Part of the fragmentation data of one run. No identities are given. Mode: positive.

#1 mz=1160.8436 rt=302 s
111.1191/51,146.9824/337,184.0695/115,577.5158/114,578.5100/91,599.4975/190,600.5013/56,723.4944/399,724.5061/200,782.5648/999,783.5686/532,784.5725/137,785.5811/74,1034.4089/55

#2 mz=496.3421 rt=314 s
80.9729/95,86.0995/75,98.9822/77,104.1081/305,107.0821/75,125.0016/155,135.1201/77,184.0729/999,185.0793/77,313.2678/99,322.3528/77,399.8131/95,484.2775/75,496.3356/106

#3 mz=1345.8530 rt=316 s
126.0559/35,138.0526/56,144.0670/56,168.0674/36,186.0759/369,204.0865/781,205.0898/83,366.1383/999,367.1400/237,368.1436/31,620.5958/32,656.6193/55,657.6143/53,782.5756/60

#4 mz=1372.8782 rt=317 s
138.0537/66,144.0671/76,168.0623/55,184.0709/42,186.0759/317,204.0869/685,222.0936/37,366.1390/999,367.1396/244,368.1425/79,665.6108/35,682.5714/38,682.6215/36,782.5687/36

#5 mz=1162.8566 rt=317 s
146.9825/302,184.0744/181,577.5149/94,578.5264/71,599.5056/224,600.5101/99,723.4907/415,724.5012/163,725.5065/85,760.5836/64,782.5645/999,783.5681/497,784.5736/172,810.5906/111

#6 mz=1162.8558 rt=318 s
146.9825/256,184.0729/743,441.2287/99,577.5214/160,599.5074/416,600.5181/105,637.9413/128,723.4944/309,724.5009/131,761.5867/128,782.5658/999,783.5684/500,784.5667/162,810.5583/110

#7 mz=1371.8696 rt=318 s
138.0568/50,144.0654/68,146.9830/51,186.0762/431,204.0863/635,205.0947/75,366.1380/999,367.1426/282,682.6201/68,683.6453/53,782.5474/64,783.5648/77,1368.8553/75,1369.8467/58

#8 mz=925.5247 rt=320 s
99.0396/104,105.0722/104,145.1011/93,179.1766/179,274.0992/104,337.2745/999,338.2737/334,339.2861/246,340.2888/145,555.2926/109,600.5084/98,711.5107/96,723.4921/127,808.5596/132

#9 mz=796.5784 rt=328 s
146.9827/539,164.9892/77,184.0741/999,264.2682/77,467.2414/76,577.5139/116,591.5314/117,612.5726/89,613.5192/240,614.5200/142,737.5015/130,738.5001/85,782.5619/80,796.5807/244

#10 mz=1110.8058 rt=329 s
86.0969/44,146.9809/279,164.9931/35,577.5137/79,578.5212/41,599.5011/210,600.5049/101,723.4909/310,724.4925/133,725.4892/34,782.5662/999,783.5665/473,784.5741/144

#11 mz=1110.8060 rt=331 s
146.9816/472,164.9930/60,577.5162/130,578.5226/37,599.5012/285,600.5047/126,601.4987/44,723.4921/464,724.4960/206,725.5020/65,782.5665/999,783.5690/578,784.5713/239,785.5726/55

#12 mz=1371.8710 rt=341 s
126.0546/61,127.0612/39,138.0552/78,144.0677/63,168.0650/63,186.0764/218,204.0863/605,205.0903/55,366.1380/999,367.1409/186,528.1932/71,682.6210/61,1367.8477/90,1369.8608/52

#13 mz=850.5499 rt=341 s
146.9826/287,184.0733/277,204.0860/172,300.2896/136,384.3771/159,577.5099/138,599.4950/233,600.4977/133,666.6409/154,723.4934/318,724.4922/156,782.5660/999,783.5669/302,784.5737/136

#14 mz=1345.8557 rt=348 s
126.0560/88,138.0548/83,144.0677/58,168.0677/67,184.0750/46,186.0758/355,187.0791/100,204.0869/729,205.0902/82,366.1385/999,367.1430/256,368.1433/93,656.6275/50,782.5690/36

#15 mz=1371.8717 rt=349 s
126.0593/57,138.0535/59,144.0639/169,184.0742/78,186.0765/366,187.0792/54,204.0417/50,204.0870/799,205.0898/107,366.1390/999,367.1439/110,368.1444/47,1367.8347/55,1368.8558/107

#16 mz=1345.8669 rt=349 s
126.0570/61,138.0557/96,144.0644/50,168.0641/84,186.0755/454,187.0797/52,204.0852/663,205.0913/84,366.1382/999,367.1425/204,368.1442/62,656.6180/47,657.6152/52,782.5685/59

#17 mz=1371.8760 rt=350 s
126.0548/74,138.0544/69,144.0635/91,168.0639/94,169.0662/81,186.0760/342,204.0870/698,205.0891/76,366.1389/999,367.1413/164,368.1483/90,682.6343/86,782.5633/62,1368.8813/67

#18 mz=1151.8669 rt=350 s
86.1004/180,146.9798/135,184.0737/999,185.0737/227,186.0763/100,599.4481/102,599.5113/102,723.4977/222,724.5033/177,756.5560/127,760.5944/247,770.5676/107,782.5692/507,783.5708/210

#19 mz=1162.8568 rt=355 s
86.0939/138,146.9808/226,184.0201/82,184.0735/999,393.7242/77,577.5230/137,599.4966/207,723.4928/245,724.4992/180,782.4699/144,782.5640/570,783.5679/491,784.5673/98,808.5773/98

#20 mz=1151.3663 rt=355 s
86.0847/77,146.9800/98,184.0734/999,185.0806/108,204.0853/98,577.5189/149,599.5026/79,723.5057/115,756.5419/139,760.5862/173,761.5950/203,782.5707/270,783.5643/229,809.6019/73

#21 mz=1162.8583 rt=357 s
146.9810/248,184.0729/999,198.0921/129,578.5012/118,599.5020/248,600.5098/127,723.4925/278,724.5008/181,760.5714/151,761.5970/105,782.5622/913,783.5675/351,784.5586/105,810.5964/149

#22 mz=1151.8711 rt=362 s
86.0963/72,124.9956/73,184.0723/999,186.0792/81,577.5233/81,697.4598/76,723.4912/107,724.5066/121,734.5993/70,760.5757/176,761.5880/153,782.5612/298,783.5612/191,784.5791/90

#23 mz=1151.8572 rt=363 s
95.0846/77,146.9803/169,164.9917/102,184.0737/999,185.0767/131,198.0933/80,599.4997/88,600.4972/97,723.5003/191,724.5042/117,760.5786/191,761.5925/152,782.5682/455,783.5663/158

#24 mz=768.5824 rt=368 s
86.0981/66,146.9818/426,184.0735/999,185.0737/79,274.0917/62,565.5221/66,587.5009/88,588.5067/69,599.4930/70,707.4953/109,708.5077/60,709.5128/107,711.4943/91,768.5828/72

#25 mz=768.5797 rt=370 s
146.9537/60,146.9817/679,184.0730/999,185.0779/99,563.5344/92,565.5194/107,587.5047/119,588.5160/62,599.5060/60,707.4999/91,708.4921/62,709.5114/162,710.5142/62,723.4914/73

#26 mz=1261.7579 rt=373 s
126.0535/100,127.0432/53,144.0647/74,186.0770/490,187.0795/98,204.0864/785,205.0632/40,205.0896/157,264.2669/44,366.1388/999,367.1426/142,368.1472/64,528.1912/52,572.5207/80

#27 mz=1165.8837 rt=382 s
146.9807/285,184.0726/999,599.5000/203,723.4868/295,724.4920/122,760.5818/159,761.5833/130,782.5676/626,783.5689/329,784.5739/180,786.5800/78,808.5734/86,810.5838/126,811.5969/85

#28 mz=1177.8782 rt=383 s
146.9806/200,184.0728/999,185.0748/106,599.4998/177,600.5079/101,723.4911/290,760.5739/177,782.5673/522,783.5734/226,784.5760/174,786.6026/155,808.5838/192,809.5782/160,810.5946/176

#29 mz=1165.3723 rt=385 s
146.9812/396,184.0734/999,578.5229/95,599.5048/153,600.4879/114,723.4930/247,724.4930/98,725.4960/93,760.5842/127,782.5644/653,783.5719/351,784.5708/199,787.5956/85,808.5790/86

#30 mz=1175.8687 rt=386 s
146.9814/477,184.0735/999,577.5270/177,578.5293/171,599.4947/290,723.4901/348,760.5905/166,782.5674/869,783.5634/304,784.5668/235,796.5839/188,808.5844/350,810.5875/348,811.5970/199

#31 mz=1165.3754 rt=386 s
146.9806/209,184.0732/999,185.0769/127,599.5010/166,723.4944/164,724.4994/148,725.4775/79,760.5886/78,761.5814/77,782.5650/639,783.5729/304,784.5717/176,808.5898/133,810.5955/87

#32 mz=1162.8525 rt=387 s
146.9813/208,184.0733/999,198.0856/74,577.5067/92,599.5038/106,723.4905/150,724.4929/63,751.5542/61,760.5745/129,761.5865/93,782.5632/524,783.5690/373,784.5796/89,810.5987/73

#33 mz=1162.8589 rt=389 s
146.9813/275,164.9889/82,184.0728/999,198.0914/83,599.5017/142,723.4909/259,724.4865/93,749.5170/70,760.5792/75,774.6035/70,782.5645/519,783.5690/368,784.5760/87,809.5997/90

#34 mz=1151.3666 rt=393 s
146.9823/99,184.0734/999,185.0771/72,198.0876/87,599.4981/93,600.5027/53,723.4897/174,724.4857/106,756.5574/68,760.5834/189,761.5905/147,762.6027/72,782.5640/306,783.5695/184

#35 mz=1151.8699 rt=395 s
86.0977/49,146.9797/80,164.9948/73,184.0740/999,185.0766/115,599.5082/70,723.4849/127,724.5032/56,760.5896/176,761.5920/110,762.5856/60,782.5688/332,783.5674/120,784.5680/57

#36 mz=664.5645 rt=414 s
136.0717/116,264.2709/134,265.2733/275,282.2771/280,300.2852/136,353.2269/105,389.2472/136,505.3404/116,563.3873/121,600.5652/393,601.5657/180,602.5853/121,648.6290/141,664.5654/999

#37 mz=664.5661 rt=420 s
87.0481/117,115.0750/128,236.2395/109,264.2697/162,282.2766/185,300.2902/141,311.2912/130,334.2963/90,361.3381/92,503.4782/94,600.5667/418,601.5694/170,649.6290/130,664.5648/999

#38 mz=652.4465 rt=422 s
123.1191/38,178.1231/55,184.0706/40,218.1532/999,219.1575/165,220.1639/52,264.2683/141,282.2777/44,300.2833/50,435.3002/967,436.3022/251,437.3044/37,636.4163/40,650.5518/42

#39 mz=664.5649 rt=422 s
184.0713/65,236.2375/91,264.2671/79,311.2952/150,432.3810/90,448.2880/81,600.5663/362,601.5679/167,602.5536/98,602.5815/86,648.6166/96,661.6458/76,662.6066/69,664.5639/999

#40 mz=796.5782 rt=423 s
86.0980/65,125.0000/97,146.9817/496,164.9844/64,175.1334/62,184.0733/999,577.5168/57,591.5373/83,603.5350/99,613.5244/181,723.4885/66,737.5104/196,738.5011/93,796.5737/180

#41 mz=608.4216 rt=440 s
82.0661/98,97.0619/84,204.0950/95,224.2360/151,236.2373/557,237.2384/107,250.2593/198,251.2564/88,254.2471/121,264.2668/105,266.2744/130,308.3007/77,354.3695/121,608.4236/999

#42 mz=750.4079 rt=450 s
98.9860/51,113.0588/42,137.1061/47,165.0875/63,184.0717/328,185.0766/74,605.5540/44,709.3816/999,709.4953/46,710.2987/77,710.3806/363,711.3818/396,712.3818/131,713.3863/109

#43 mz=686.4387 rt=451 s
282.2766/57,331.2092/39,371.2395/45,389.2365/73,409.2672/50,438.7967/38,447.2913/118,505.3399/62,612.4133/40,621.4231/52,679.4297/59,680.4586/42,684.7305/47,686.4383/999

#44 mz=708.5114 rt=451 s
184.0717/148,383.1389/81,439.2011/175,440.2113/101,495.2663/846,496.2700/449,551.3276/999,552.3250/549,553.3310/126,607.3891/550,608.3940/356,609.3928/80,663.4479/500,664.4520/185

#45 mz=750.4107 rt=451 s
115.0741/77,117.0888/107,135.1248/63,165.0941/132,184.0175/65,184.0737/506,185.0802/165,409.2815/68,679.4647/68,709.3801/999,710.3859/476,711.3786/564,712.3918/219,713.3923/95

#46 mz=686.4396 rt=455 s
264.2664/83,265.2680/81,282.2787/75,371.2462/89,409.2835/93,439.2821/73,447.2961/190,505.3247/143,525.3387/81,621.4157/120,667.6372/97,679.4598/119,680.4644/92,686.4344/999

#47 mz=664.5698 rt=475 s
95.0867/116,194.1012/89,233.1744/89,264.2631/269,300.2929/131,310.3059/89,311.2877/180,318.2720/143,594.4977/279,600.5667/447,601.5669/128,602.5760/111,648.6183/106,664.5642/999

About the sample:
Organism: Mus musculus
MS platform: impact
Sample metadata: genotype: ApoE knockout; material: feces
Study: ApoE-Knockout Mice Hypoxia Antibiotics
